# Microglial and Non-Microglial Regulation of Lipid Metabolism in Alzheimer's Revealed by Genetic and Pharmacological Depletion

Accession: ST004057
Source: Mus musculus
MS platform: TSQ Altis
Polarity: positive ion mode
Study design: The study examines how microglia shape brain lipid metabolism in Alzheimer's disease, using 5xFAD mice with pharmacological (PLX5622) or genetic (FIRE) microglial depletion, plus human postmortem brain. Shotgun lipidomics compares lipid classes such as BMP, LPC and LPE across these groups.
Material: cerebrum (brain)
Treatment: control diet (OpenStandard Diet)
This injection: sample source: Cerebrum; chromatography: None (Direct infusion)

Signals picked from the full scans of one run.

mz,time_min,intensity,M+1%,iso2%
992.1,0.53,2.1e5,-,-
719.3,0.53,2.0e5,-,-
566.0,0.53,1.9e5,-,-
571.3,0.53,1.5e5,-,-
620.1,0.53,1.5e5,-,-
541.1,0.53,1.5e5,-,-
540.0,0.53,1.3e5,-,-
612.7,0.53,1.3e5,-,-
943.7,0.55,2.1e5,-,-
889.1,0.55,2.0e5,-,-
691.3,0.55,2.0e5,-,-
637.7,0.55,1.7e5,-,-
529.9,0.55,1.5e5,-,-
686.1,0.55,1.4e5,-,-
676.5,0.55,1.4e5,-,-
525.6,0.55,1.0e5,-,-
963.0,0.57,2.5e5,-,-
932.1,0.57,2.4e5,-,-
968.7,0.57,2.0e5,-,-
918.1,0.57,1.9e5,-,-
603.6,0.57,1.7e5,-,-
542.0,0.57,1.2e5,-,-
872.4,0.58,2.4e5,-,-
882.2,0.58,2.3e5,-,-
976.0,0.58,2.0e5,-,-
622.1,0.58,1.8e5,-,-
655.4,0.58,1.6e5,-,-
605.9,0.58,1.6e5,-,-
550.0,0.58,1.4e5,-,-
862.4,0.60,2.5e5,-,-
911.4,0.60,2.4e5,-,-
688.0,0.60,2.2e5,-,-
970.6,0.60,2.0e5,-,-
917.2,0.60,1.9e5,-,-
665.2,0.60,1.9e5,-,-
979.9,0.60,1.9e5,-,-
611.7,0.60,1.6e5,-,-
551.5,0.62,2.5e5,-,-
653.7,0.62,2.4e5,-,-
978.3,0.62,2.2e5,-,-
